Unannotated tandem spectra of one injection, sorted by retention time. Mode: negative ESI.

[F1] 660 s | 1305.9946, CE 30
180.1472  0.25
199.8286  0.28
302.8271  1.00
322.8950  0.25
328.3267  0.26
345.4230  0.23
438.2826  0.25
475.4369  0.26
702.4797  0.36
800.5585  0.26
866.2443  0.32
965.9547  0.34
995.7563  0.32

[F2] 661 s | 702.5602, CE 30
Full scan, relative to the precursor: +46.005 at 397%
52.0748  0.27
54.9861  0.27
61.9660  0.26
62.0519  0.29
84.0877  0.28
85.9305  0.28
95.0350  0.31
131.0805  0.28
159.9725  0.32
260.2033  0.32
302.8251  1.00
302.8446  0.53
311.3353  0.30
463.5119  0.30

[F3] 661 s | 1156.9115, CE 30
153.9084  0.33
173.0999  0.27
302.8376  1.00
307.9561  0.33
319.2198  0.30
467.1210  0.30
498.5809  0.37

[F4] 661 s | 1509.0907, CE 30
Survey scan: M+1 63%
168.0423  0.03
227.2014  0.08
228.2045  0.03
253.2170  1.00
254.2203  0.26
255.2327  0.51
256.2361  0.10
281.2483  0.19
282.2515  0.03
302.8298  0.14
480.3094  0.06
481.3145  0.02
554.3304  0.03
585.3345  0.02
636.9794  0.02
708.7627  0.05
716.5228  0.08
717.5270  0.06

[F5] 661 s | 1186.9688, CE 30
163.1937  0.21
167.0016  0.19
198.1972  0.22
227.0134  0.26
296.2434  0.26
302.8224  1.00
302.8434  0.46
321.7820  0.24
345.0583  0.21
706.3017  0.47
788.8067  0.25
913.8640  0.24

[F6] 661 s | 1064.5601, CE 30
74.9591  0.20
77.0055  0.18
111.0010  0.20
167.1656  0.21
287.1417  0.23
302.8369  1.00
341.3750  0.22
371.3902  0.22
385.7027  0.24
706.2322  0.26
706.2994  0.33

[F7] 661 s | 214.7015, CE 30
52.0315  0.85
53.6100  0.87
58.3963  1.00
65.2989  0.94
67.7817  0.95
75.4054  0.86

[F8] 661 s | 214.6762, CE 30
57.0308  0.86
89.9288  0.78
145.9539  1.00
181.9267  0.92
196.9286  0.81
197.0660  0.96
198.1028  0.83

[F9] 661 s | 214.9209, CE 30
62.0698  1.00
80.0521  0.74
85.8629  0.75
89.0652  0.71
97.9378  0.83
125.0853  0.73
162.0348  0.67
189.8342  0.68
190.1479  0.71

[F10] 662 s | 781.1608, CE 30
62.0689  0.25
90.9700  0.25
125.0733  0.21
140.9846  0.21
245.2550  0.24
255.0366  0.21
302.8269  1.00
302.8464  0.32
408.3721  0.22
447.3196  0.25
516.2485  0.24
520.5724  0.26
658.5699  0.27
702.5789  0.34

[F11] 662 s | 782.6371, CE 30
62.0509  0.33
69.8812  0.19
98.0647  0.17
102.0934  0.18
156.8372  0.19
168.0421  0.68
181.0960  0.19
260.9194  0.19
302.8357  0.77
551.0571  0.21
624.4630  0.21
722.6180  1.00

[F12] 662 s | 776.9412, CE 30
168.0424  0.05
224.0687  0.03
227.2012  0.07
253.2170  1.00
254.2205  0.03
255.2327  0.56
281.2484  0.10
480.3066  0.02

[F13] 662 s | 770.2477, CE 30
62.0627  0.55
82.0193  0.29
84.0180  0.40
85.0733  0.35
89.9004  0.32
302.8385  1.00
433.1366  0.31
469.5254  0.32
638.1912  0.35
702.2942  0.50

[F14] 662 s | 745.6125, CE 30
62.0616  0.34
77.0733  0.26
77.0759  0.33
120.9371  0.30
164.8718  0.25
302.8229  1.00
541.0342  0.28
702.2497  0.33
720.5994  0.32

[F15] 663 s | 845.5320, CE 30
104.0197  0.23
112.9845  0.55
238.2320  0.20
302.8207  1.00
302.8431  0.81
420.2501  0.19
477.2494  0.22
599.6412  0.22
653.6353  0.21
717.8078  0.33
717.8758  0.31

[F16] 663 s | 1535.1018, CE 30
118.3775  0.07
120.1743  0.07
129.5171  0.08
253.2169  1.00
254.2204  0.17
255.2328  0.24
256.2372  0.07
281.2487  0.41
282.2517  0.16
302.8364  0.22
304.5172  0.07
351.0543  0.07
415.5723  0.08
443.1488  0.07
445.6184  0.08
560.1609  0.07
720.6773  0.09
1191.7379  0.08

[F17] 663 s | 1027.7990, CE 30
105.1242  0.36
112.9532  0.35
137.8720  0.30
141.8589  0.34
145.8258  0.35
214.7947  1.00
302.8244  0.53
358.7305  0.32
411.0034  0.31
499.0403  0.37
542.9821  0.43
822.8743  0.43

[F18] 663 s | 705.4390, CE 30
50.9516  0.22
62.0666  0.30
140.1523  0.23
145.1654  0.27
261.9774  0.27
302.8322  1.00

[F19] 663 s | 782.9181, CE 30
74.9059  0.23
78.9579  0.22
160.8916  0.23
168.0423  0.70
169.0168  0.23
207.8499  0.23
302.8286  1.00
372.9516  0.23
722.6157  0.88
744.7900  0.26

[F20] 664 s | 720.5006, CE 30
62.0709  0.50
89.9104  0.32
128.9414  0.36
130.0973  0.36
172.9964  0.35
302.8213  1.00
302.8413  0.72
325.3833  0.37
336.7372  0.31
395.6568  0.36
467.3222  0.33
538.2897  0.37
577.8471  0.38
702.6710  0.83

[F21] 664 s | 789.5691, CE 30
59.0127  0.05
78.9580  0.05
107.0857  0.03
140.0109  0.19
177.1643  0.02
196.0374  0.13
229.1962  0.06
230.1990  0.04
281.2484  1.00
282.2519  0.64
283.2429  0.26
284.2464  0.24
302.8280  0.12
327.2328  0.24
328.2362  0.28
478.2979  0.03
479.2968  0.05
717.7862  0.04

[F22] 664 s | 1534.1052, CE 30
147.1918  0.04
148.1511  0.04
210.1288  0.04
253.2170  1.00
255.2329  0.30
262.2825  0.04
281.2489  0.47
302.8260  0.17
382.6973  0.04
407.6378  0.04
478.3273  0.04
506.3255  0.05
703.2615  0.05
716.5225  0.08
742.5359  0.06
751.7430  0.04
888.1824  0.04
905.8662  0.04

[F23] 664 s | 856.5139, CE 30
61.0700  0.42
62.0841  0.47
69.0924  0.37
80.8731  0.33
106.8445  0.31
107.0988  0.28
193.0666  0.37
240.8430  0.36
302.8390  1.00
302.8748  0.37
395.1464  0.37
457.7769  0.42
550.2704  0.40
703.2177  0.45

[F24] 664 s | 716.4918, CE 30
168.0422  0.05
224.0688  0.04
227.2012  0.05
253.2170  1.00
255.2326  0.67
281.2486  0.08

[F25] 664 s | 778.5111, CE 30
78.9579  0.03
168.0422  0.07
224.0683  0.02
227.2012  0.05
228.2043  0.04
253.2170  1.00
254.2204  0.90
255.2207  0.12
255.2348  0.56
256.2360  0.58
257.2391  0.21
281.2486  0.06
282.2516  0.05
302.8356  0.12
718.2195  0.04
718.2891  0.03

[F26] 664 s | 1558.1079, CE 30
117.0785  0.07
127.2392  0.07
214.9182  0.14
214.9299  0.11
214.9364  0.08
253.2171  0.92
255.2328  0.96
259.2417  0.08
264.0099  0.08
281.2491  0.08
303.2327  1.00
442.9960  0.08
448.0735  0.08
480.3075  0.09
716.5229  0.12
766.5401  0.12
970.1631  0.08
1531.3717  0.09

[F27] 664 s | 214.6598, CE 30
127.0477  0.96
153.8937  1.00

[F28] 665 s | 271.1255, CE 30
61.9043  0.18
102.1112  0.17
189.0422  0.20
212.7543  0.44
212.7669  1.00
217.8857  0.19
236.0477  0.18

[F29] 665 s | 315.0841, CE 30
70.0954  0.24
83.0469  0.24
87.9144  0.24
101.8939  0.23
135.1349  0.25
204.1211  0.26
214.9498  0.28
214.9603  1.00

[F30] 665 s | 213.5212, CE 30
63.0534  0.36
73.9805  0.37
99.9147  0.36
105.9721  0.38
168.9886  1.00
169.9923  0.44

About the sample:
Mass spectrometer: Thermo Q Exactive HF-X Orbitrap
Study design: Hep3B liver cells expressing wild type or I148M mutant PNPLA3 were grown with or without oleic acid to study effects on the cellular lipidome. The design crosses genotype with oleic acid supplementation, with three biological replicates and technical injections each.
Run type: pooled QC
Method: data-dependent MS2, negative mode
Sample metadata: material: Hep3B Cells; chromatography: Reversed phase; Thermo Accucore C30 (150 x 2.1mm,2.6um)
Project: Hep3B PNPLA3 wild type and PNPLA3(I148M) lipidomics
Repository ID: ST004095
